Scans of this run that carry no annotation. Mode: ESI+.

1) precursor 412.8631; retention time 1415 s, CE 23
(55.9282,44)
(55.9445,47)
(141.9946,51)
(202.0657,100)
(216.8170,49)
(248.7747,44)
(277.7073,43)
(328.2767,49)
(368.4419,60)

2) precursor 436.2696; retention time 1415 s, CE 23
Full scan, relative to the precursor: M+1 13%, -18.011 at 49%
(63.5742,86)
(72.0436,79)
(72.2474,76)
(94.2486,100)
(115.9460,95)
(170.5652,97)
(282.2834,89)

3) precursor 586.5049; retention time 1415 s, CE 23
(80.0169,70)
(164.1241,74)
(292.9939,68)
(372.6681,71)
(387.9434,100)
(500.9152,86)

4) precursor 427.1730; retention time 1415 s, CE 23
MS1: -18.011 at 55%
(51.9631,16)
(62.0562,20)
(120.9761,16)
(163.0829,14)
(390.0949,20)
(427.1731,100)

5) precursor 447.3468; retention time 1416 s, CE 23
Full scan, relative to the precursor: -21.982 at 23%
(53.4920,100)
(108.4850,79)
(244.4592,80)

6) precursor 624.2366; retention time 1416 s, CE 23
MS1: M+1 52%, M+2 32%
(118.0447,97)
(180.8304,90)
(239.0948,100)
(239.8577,88)
(395.0933,84)
(570.4182,87)

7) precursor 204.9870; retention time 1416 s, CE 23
(56.9491,8)
(62.0205,9)
(95.1097,10)
(195.2061,10)
(204.9869,100)

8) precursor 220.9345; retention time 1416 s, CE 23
(60.9922,16)
(88.9784,16)
(90.9766,100)

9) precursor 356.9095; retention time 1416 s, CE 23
(172.0312,85)
(226.8904,100)
(244.0360,91)
(286.9732,86)

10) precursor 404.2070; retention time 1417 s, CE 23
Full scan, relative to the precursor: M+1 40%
(53.2824,91)
(60.9168,100)
(65.5484,99)
(67.2582,90)
(68.0180,93)
(71.4359,99)
(72.7574,100)
(79.4668,94)
(91.7210,96)
(101.8383,92)

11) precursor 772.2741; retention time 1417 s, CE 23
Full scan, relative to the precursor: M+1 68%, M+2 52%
(125.1192,96)
(141.1632,81)
(337.7344,100)
(716.1931,92)

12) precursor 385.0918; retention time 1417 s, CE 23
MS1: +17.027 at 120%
(185.7792,12)
(194.1345,9)
(324.7002,10)
(332.9581,10)
(385.0918,100)

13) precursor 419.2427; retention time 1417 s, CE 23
(63.9716,53)
(71.9524,65)
(73.0203,65)
(79.0297,62)
(173.9288,66)
(251.7384,63)
(273.9467,70)
(282.9050,100)
(315.2503,66)
(317.0840,56)
(337.2848,62)
(350.8939,62)

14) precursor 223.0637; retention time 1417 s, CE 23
(51.0174,15)
(74.0107,17)
(201.1639,17)
(223.0633,100)

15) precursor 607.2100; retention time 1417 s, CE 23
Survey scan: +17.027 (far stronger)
(88.9779,100)
(105.0341,80)
(313.9570,84)
(453.3528,93)
(550.7021,72)

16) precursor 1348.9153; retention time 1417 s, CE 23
(410.8835,87)
(433.6867,98)
(523.8222,100)
(542.8483,95)
(608.5970,96)
(1287.0980,96)

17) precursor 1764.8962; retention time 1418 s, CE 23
(348.2920,93)
(407.9549,88)
(515.5435,93)
(571.5305,96)
(612.4258,100)
(694.2151,83)

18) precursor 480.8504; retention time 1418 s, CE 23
(95.1043,82)
(96.0885,76)
(167.9486,93)
(215.9662,89)
(248.1656,83)
(282.0786,82)
(354.2513,77)
(382.7547,78)
(418.2219,100)

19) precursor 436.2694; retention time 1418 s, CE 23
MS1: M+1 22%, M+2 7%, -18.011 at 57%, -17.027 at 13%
(100.0467,100)
(216.1596,90)
(250.9037,84)
(269.9114,93)
(271.8883,93)

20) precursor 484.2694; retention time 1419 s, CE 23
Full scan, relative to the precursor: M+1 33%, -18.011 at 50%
(99.8605,79)
(233.7618,85)
(257.7190,100)
(398.8782,73)

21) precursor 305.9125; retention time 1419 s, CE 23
(60.6926,86)
(69.1612,88)
(84.1626,77)
(88.9781,87)
(97.4639,90)
(120.9630,100)
(131.3289,87)

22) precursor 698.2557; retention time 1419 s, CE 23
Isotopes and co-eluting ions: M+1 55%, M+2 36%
(192.8672,23)
(221.0847,64)
(225.0439,26)
(239.0954,76)
(295.1036,63)
(315.7029,23)
(369.1215,100)
(432.8007,26)
(513.4143,26)

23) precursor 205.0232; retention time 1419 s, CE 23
(84.9599,17)
(88.9781,14)
(180.8162,12)
(205.0234,100)

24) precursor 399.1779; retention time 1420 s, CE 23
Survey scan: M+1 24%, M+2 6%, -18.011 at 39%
(50.0242,2)
(58.9632,3)
(101.1343,2)
(184.2219,2)
(399.1779,100)

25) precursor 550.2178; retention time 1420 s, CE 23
(58.2174,88)
(61.0643,100)
(72.7075,89)
(103.2514,97)
(137.8398,88)
(152.4646,92)
(157.7000,93)
(183.0346,92)

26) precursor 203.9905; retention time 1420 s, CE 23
(130.0043,11)
(134.0791,12)
(149.1626,11)
(203.9906,100)

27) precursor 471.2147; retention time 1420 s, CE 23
(140.0345,28)
(163.9803,27)
(202.0656,49)
(233.9313,25)
(399.1882,31)
(471.2147,100)

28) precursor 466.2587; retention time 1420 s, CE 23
(53.7061,92)
(60.3290,82)
(61.3922,85)
(61.7710,79)
(65.3116,100)
(75.7320,85)
(156.5691,95)
(221.7311,92)
(286.1145,80)
(395.5357,92)

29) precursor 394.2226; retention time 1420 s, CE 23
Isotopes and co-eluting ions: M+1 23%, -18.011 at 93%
(57.8932,63)
(119.1136,63)
(152.1813,67)
(202.0458,63)
(300.1377,59)
(303.1784,100)
(354.1943,65)
(367.0242,60)

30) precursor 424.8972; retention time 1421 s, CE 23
(53.9966,47)
(63.9249,45)
(104.0126,47)
(104.0908,46)
(192.9721,44)
(227.8402,43)
(356.8488,100)

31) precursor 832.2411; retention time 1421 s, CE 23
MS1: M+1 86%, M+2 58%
(151.1474,7)
(202.0888,13)
(221.0844,12)
(239.0952,26)
(281.0507,11)
(299.0618,26)
(343.7383,7)
(355.0702,100)
(429.0890,15)
(503.1093,13)

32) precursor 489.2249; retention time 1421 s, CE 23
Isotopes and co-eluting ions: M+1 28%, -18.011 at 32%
(186.8069,7)
(202.0889,13)
(358.7040,7)
(400.9843,10)
(451.6546,7)
(489.2248,100)

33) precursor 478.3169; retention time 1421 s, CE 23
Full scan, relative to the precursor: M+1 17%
(55.7467,89)
(59.2631,100)
(65.5062,97)
(72.0285,90)
(73.4048,89)
(100.6941,95)
(102.5527,86)
(131.7233,94)
(133.2531,100)
(176.7282,84)
(300.2344,90)
(466.6170,93)

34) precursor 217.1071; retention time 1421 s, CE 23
(56.9620,15)
(67.0921,15)
(155.0707,30)
(202.0889,27)
(217.1062,100)

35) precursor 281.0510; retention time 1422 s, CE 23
(62.0055,46)
(79.9922,44)
(82.9448,56)
(146.1403,46)
(149.1896,48)
(202.0889,84)
(227.8837,45)
(281.0514,100)

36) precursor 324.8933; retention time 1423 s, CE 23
(58.8042,77)
(64.5906,88)
(78.3359,78)
(137.5817,100)
(154.4322,78)
(154.7923,88)
(171.3507,88)
(185.9609,85)
(265.6871,73)
(288.4940,77)
(304.9303,71)

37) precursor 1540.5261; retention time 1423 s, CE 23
(152.2703,85)
(159.0014,81)
(201.6928,81)
(242.6682,90)
(255.5700,83)
(348.0817,97)
(394.5802,100)
(445.5778,84)
(640.5407,100)
(1135.9893,99)

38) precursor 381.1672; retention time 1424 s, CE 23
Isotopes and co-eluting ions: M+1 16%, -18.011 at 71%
(126.0196,7)
(261.0913,7)
(301.0952,8)
(381.1674,100)

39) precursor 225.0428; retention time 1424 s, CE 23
(99.8802,20)
(135.9833,26)
(189.7822,20)
(225.0432,100)

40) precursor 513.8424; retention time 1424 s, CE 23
(55.2309,78)
(69.4894,86)
(69.7671,77)
(84.5833,78)
(91.9491,93)
(95.0939,87)
(120.3117,81)
(139.5156,78)
(182.7658,75)
(224.6184,100)
(268.3401,86)

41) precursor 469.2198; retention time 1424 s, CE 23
(58.0234,22)
(64.0189,23)
(242.0797,25)
(469.2190,100)

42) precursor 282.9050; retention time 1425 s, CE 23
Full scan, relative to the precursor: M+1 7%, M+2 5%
(94.9282,92)
(104.1313,94)
(151.9544,100)

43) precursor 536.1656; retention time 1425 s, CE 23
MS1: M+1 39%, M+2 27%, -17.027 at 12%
(80.9061,21)
(88.9284,24)
(103.8466,21)
(108.8858,21)
(112.8438,20)
(112.8942,19)
(212.8602,20)
(238.1170,19)
(281.0516,42)
(299.0628,100)
(415.0360,36)
(503.1056,34)
(533.7836,24)

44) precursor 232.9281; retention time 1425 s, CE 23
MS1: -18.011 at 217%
(83.9947,86)
(95.1143,100)

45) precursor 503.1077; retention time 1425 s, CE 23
(78.0652,22)
(87.9815,21)
(102.1208,23)
(141.9113,18)
(149.0449,30)
(149.8573,18)
(150.8958,19)
(167.0553,37)
(239.0955,28)
(281.0505,34)
(299.0607,100)
(359.0285,31)
(364.9374,22)
(415.0359,67)

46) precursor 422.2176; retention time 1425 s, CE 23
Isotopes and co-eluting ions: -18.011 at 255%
(65.2722,89)
(69.4338,95)
(78.3962,79)
(96.8605,87)
(113.2507,82)
(168.9753,86)
(228.8081,100)
(410.5832,87)

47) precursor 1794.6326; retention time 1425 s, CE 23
(261.9334,76)
(268.5410,75)
(269.0438,80)
(275.0829,82)
(280.1632,78)
(310.4319,74)
(334.8082,83)
(476.9966,72)
(530.8956,83)
(597.5826,87)
(689.8732,77)
(820.1710,86)
(906.9149,82)
(1282.0720,89)
(1354.6530,99)
(1360.7343,97)
(1728.9640,100)

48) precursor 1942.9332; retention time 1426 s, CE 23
(168.7293,72)
(212.1498,74)
(315.2242,79)
(470.6490,83)
(479.0954,90)
(713.7333,80)
(781.0283,78)
(1097.8180,100)

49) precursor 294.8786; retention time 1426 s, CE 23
(89.0473,61)
(131.0430,62)
(137.0738,63)
(164.9206,100)

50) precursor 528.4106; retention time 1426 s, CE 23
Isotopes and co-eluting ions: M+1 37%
(58.1400,100)
(66.3697,85)
(87.8631,95)
(104.6604,88)
(185.6321,92)
(209.4668,91)
(233.9502,99)
(247.0798,90)

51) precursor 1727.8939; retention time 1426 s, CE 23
(150.1717,94)
(198.0145,92)
(233.5572,91)
(248.3203,92)
(275.1269,89)
(298.6844,87)
(305.6434,96)
(377.2757,85)
(646.4771,93)
(731.9708,92)
(1370.3353,100)

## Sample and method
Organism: Homo sapiens
Acquired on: Thermo Orbitrap Exploris 240
Study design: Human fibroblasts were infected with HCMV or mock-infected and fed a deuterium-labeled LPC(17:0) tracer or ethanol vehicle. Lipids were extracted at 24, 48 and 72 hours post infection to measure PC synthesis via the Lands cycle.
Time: 48 hours post infection
Strain: HFF-hTERT fibroblasts
Treatment: HCMV infection (TB40/E-GFP)
Material: cultured fibroblast cells
Study: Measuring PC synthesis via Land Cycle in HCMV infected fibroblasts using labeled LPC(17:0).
